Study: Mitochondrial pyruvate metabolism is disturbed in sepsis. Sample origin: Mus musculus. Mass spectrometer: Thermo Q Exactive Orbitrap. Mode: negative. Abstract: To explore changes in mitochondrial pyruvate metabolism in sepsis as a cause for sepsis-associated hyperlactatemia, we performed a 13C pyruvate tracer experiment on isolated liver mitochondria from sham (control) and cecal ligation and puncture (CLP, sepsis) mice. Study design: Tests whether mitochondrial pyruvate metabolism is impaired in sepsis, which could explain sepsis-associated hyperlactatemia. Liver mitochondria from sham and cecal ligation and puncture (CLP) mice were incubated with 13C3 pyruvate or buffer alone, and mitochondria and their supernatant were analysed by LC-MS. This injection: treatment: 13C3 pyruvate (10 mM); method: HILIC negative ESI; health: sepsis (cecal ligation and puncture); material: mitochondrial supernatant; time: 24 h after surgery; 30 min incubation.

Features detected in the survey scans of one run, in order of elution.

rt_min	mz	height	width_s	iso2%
34.97	460.072	3.9e5	19	-
34.98	142.020	3.4e6	2	-
34.98	462.088	1.3e6	18	-
34.98	174.002	4.8e5	18	-
34.98	463.011	3.5e5	22	-
34.99	187.010	1.5e6	22	-
35.00	283.027	5.1e6	12	13
35.00	351.014	3.2e5	16	-
35.00	221.957	3.0e5	6	-
35.01	141.020	5.2e5	13	-
35.01	236.991	3.5e5	22	-
35.02	202.026	2.6e6	14	-
35.04	130.944	7.6e6	20	-
35.05	381.007	9.8e5	26	-
35.05	269.012	7.0e5	20	-
35.06	343.035	4.1e5	16	-
35.06	481.982	4.1e5	54	-
35.07	398.980	5.8e5	82	-
35.07	173.104	4.5e5	28	-
35.11	299.005	4.2e6	25	-
35.11	116.928	3.3e6	9	-
35.12	359.012	6.0e5	20	-
35.16	232.975	8.3e6	8	-
35.16	158.939	3.7e6	8	-
35.16	116.928	3.5e6	3	-
35.16	263.993	3.4e6	8	-
35.16	399.978	6.7e5	76	-
35.16	300.008	4.0e5	31	-
35.16	377.983	3.1e5	23	-
35.17	284.989	5.2e5	35	-
35.17	376.986	3.9e5	26	-
35.17	335.973	3.3e5	21	-
35.17	303.985	3.0e5	31	-
35.20	219.007	3.9e5	35	-
35.22	100.934	4.0e6	11	-
35.22	189.979	1.2e6	33	-
35.22	264.996	3.4e5	3	-
35.27	475.965	3.1e5	41	-
35.29	392.963	9.1e5	45	40
35.30	158.939	5.1e6	66	-
35.30	263.993	4.7e6	11	-
35.30	116.928	4.2e6	11	-
35.30	161.045	3.4e6	11	-
35.30	221.983	3.2e6	24	-
35.30	249.977	3.2e6	27	-
35.30	202.987	2.3e6	38	-
35.30	291.987	1.0e6	24	-
35.30	314.977	9.8e5	30	-
35.30	220.995	9.3e5	27	-
35.30	374.990	8.7e5	26	-
35.30	189.008	6.5e5	32	-
35.30	218.959	6.1e5	28	-
35.30	103.920	3.2e5	23	-
35.30	233.975	3.2e5	23	-
35.30	189.957	3.1e5	24	-
35.31	207.967	1.8e6	25	-
35.31	393.961	1.3e6	52	-
35.31	268.941	4.0e5	33	-
35.31	474.967	3.1e5	35	-
35.35	235.962	3.2e5	21	-
35.35	231.978	9.6e5	31	-
35.35	230.979	7.4e5	28	-
35.36	390.963	4.1e5	23	-
35.40	201.957	4.9e5	31	-
35.52	130.944	6.2e6	17	-
35.53	116.928	4.7e6	15	-
35.65	116.928	5.0e6	4	-
35.65	113.024	1.7e6	5	-
35.71	113.024	1.6e6	2	-
35.73	130.944	6.5e6	3	-
35.75	116.928	5.3e6	6	-
35.82	130.944	6.8e6	10	-
35.83	161.045	3.3e6	41	-
35.83	119.035	1.5e6	123	-
35.91	130.944	6.6e6	3	-
35.96	116.928	6.4e6	13	-
36.02	116.928	6.6e6	4	-
36.14	161.045	3.0e6	25	-
36.15	116.928	7.7e6	8	-
36.20	130.944	5.7e6	3	-
36.25	116.928	7.0e6	5	-
36.36	116.928	8.3e6	8	-
36.36	158.939	3.5e6	16	-
36.38	130.944	6.2e6	7	-
36.53	116.928	8.0e6	3	-
36.53	130.944	5.9e6	16	-
36.59	158.939	3.3e6	5	-
36.65	158.939	3.1e6	3	-
36.73	116.928	8.3e6	8	-
36.77	116.928	8.9e6	2	-
36.83	130.944	5.5e6	6	-
36.90	116.928	9.0e6	11	-
36.90	130.944	5.6e6	2	-
36.94	130.944	5.5e6	3	-
